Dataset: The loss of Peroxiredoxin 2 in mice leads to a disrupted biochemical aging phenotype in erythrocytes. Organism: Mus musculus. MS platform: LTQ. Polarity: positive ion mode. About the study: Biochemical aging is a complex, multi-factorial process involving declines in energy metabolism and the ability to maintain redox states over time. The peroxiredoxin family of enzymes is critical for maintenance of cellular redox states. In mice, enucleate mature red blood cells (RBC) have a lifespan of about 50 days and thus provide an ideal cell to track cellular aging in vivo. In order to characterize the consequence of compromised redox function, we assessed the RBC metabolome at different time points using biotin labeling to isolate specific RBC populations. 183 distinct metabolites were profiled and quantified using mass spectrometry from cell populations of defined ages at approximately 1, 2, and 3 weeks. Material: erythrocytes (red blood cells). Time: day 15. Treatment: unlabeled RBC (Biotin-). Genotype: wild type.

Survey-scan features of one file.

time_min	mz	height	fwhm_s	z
3.43	622.3	3.8e4	2	1
3.43	146.1	3.1e4	3	-
3.43	379.1	1.8e4	2	1
3.43	322.6	1.3e4	3	-
3.43	320.4	1.2e4	5	-
3.43	361.2	1.1e4	2	-
3.44	177.0	2.9e4	22	-
3.44	378.2	2.5e4	2	-
3.44	383.4	2.1e4	3	-
3.44	377.3	1.8e4	2	-
3.44	384.3	1.3e4	3	-
3.44	408.7	1.3e4	3	-
3.44	320.2	1.3e4	3	-
3.45	811.1	1.8e4	8	-
3.47	176.1	3.4e4	8	-
3.47	410.4	2.7e4	6	-
3.47	272.2	1.4e4	8	-
3.47	385.4	1.2e4	11	-
3.47	805.1	1.1e4	5	1
3.48	159.1	3.3e4	9	-
3.48	158.2	2.0e4	10	-
3.48	453.8	1.6e4	5	1
3.48	287.1	1.4e4	9	-
3.48	259.1	1.1e4	9	-
3.49	160.2	2.3e4	22	-
3.49	393.3	1.2e4	3	-
3.49	412.6	1.1e4	2	-
3.50	464.0	3.6e4	2	-
3.50	134.2	1.5e4	35	-
3.50	335.2	3.0e4	2	-
3.50	652.4	2.8e4	2	1
3.50	251.1	1.9e4	19	-
3.50	441.2	1.4e4	2	1
3.51	345.1	1.1e4	7	-
3.52	342.2	2.8e4	2	-
3.52	666.4	2.7e4	2	1
3.52	141.2	2.0e4	8	-
3.53	328.2	1.2e4	5	-
3.54	166.1	9.7e4	2	-
3.54	293.2	1.7e4	4	-
3.54	408.8	1.7e4	5	-
3.54	454.0	1.6e4	2	-
3.54	333.5	1.1e4	3	-
3.55	446.9	9.7e4	3	1
3.55	241.0	7.1e4	3	-
3.55	424.2	6.7e4	3	-
3.55	581.1	4.6e4	2	-
3.55	426.2	4.1e4	3	-
3.55	582.1	2.9e4	2	1
3.55	145.2	2.9e4	23	-
3.55	363.3	2.4e4	3	-
3.55	330.6	2.2e4	2	1
3.55	607.0	1.9e4	3	-
3.55	345.5	1.7e4	5	-
3.55	599.8	1.6e4	3	1
3.55	429.2	1.5e4	2	-
3.55	588.0	1.2e4	4	-
3.55	596.9	8.6e4	2	1
3.55	362.8	8.3e4	2	-
3.55	580.1	6.7e4	3	-
3.55	425.2	6.3e4	4	-
3.55	376.3	6.0e4	3	-
3.55	449.0	5.7e4	3	1
3.55	427.2	5.6e4	2	-
3.55	416.1	4.2e4	3	-
3.55	220.1	3.6e4	2	-
3.55	229.1	2.6e4	9	-
3.55	413.1	2.4e4	3	-
3.55	602.8	2.3e4	2	1
3.55	604.9	1.9e4	4	-
3.55	591.1	1.8e4	3	-
3.56	579.1	8.0e4	4	-
3.56	595.0	7.4e4	2	-
3.56	415.1	7.3e4	2	-
3.56	316.1	6.4e4	2	-
3.56	594.0	5.8e4	3	-
3.56	359.5	5.6e4	2	-
3.56	314.2	4.4e4	2	-
3.56	375.4	4.0e4	3	-
3.56	413.9	3.9e4	1	-
3.56	381.9	3.4e4	2	-
3.56	297.0	2.4e4	10	-
3.56	430.2	2.2e4	3	-
3.56	242.1	2.2e4	14	-
3.56	610.9	2.1e4	3	-
3.56	407.5	2.0e4	4	-
3.56	612.0	1.7e4	4	-
3.56	592.2	1.6e4	3	-
3.56	433.2	1.3e4	3	-
3.56	607.7	1.3e4	3	-
3.56	839.4	1.3e4	2	-
3.56	467.8	1.1e4	2	-
3.56	451.8	1.1e4	4	-
3.57	423.1	8.0e4	3	-
3.57	219.1	7.5e4	3	-
3.57	233.2	3.2e4	3	-
3.57	428.2	2.8e4	3	-
3.57	422.2	2.7e4	4	-
3.57	593.1	2.5e4	2	-
3.57	465.0	2.4e4	4	1
